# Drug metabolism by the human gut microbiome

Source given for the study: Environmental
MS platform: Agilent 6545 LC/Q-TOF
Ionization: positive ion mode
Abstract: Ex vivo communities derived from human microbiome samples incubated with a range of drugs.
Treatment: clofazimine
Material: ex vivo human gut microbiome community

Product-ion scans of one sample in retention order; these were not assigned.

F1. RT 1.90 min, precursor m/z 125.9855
[121.9900, 999];
[100.9569, 866];
[100.9681, 226];
[122.0025, 154]

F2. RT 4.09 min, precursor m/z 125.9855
[112.1136, 999];
[103.4624, 127]

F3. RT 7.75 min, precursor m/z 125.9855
[104.3203, 999];
[116.4746, 500];
[110.7150, 435]

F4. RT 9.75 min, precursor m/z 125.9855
[100.9603, 999];
[109.0621, 100];
[101.0009, 43]

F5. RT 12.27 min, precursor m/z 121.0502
[121.0490, 999];
[107.0622, 393];
[107.0520, 242];
[107.0406, 239];
[101.0187, 33];
[107.0847, 25]
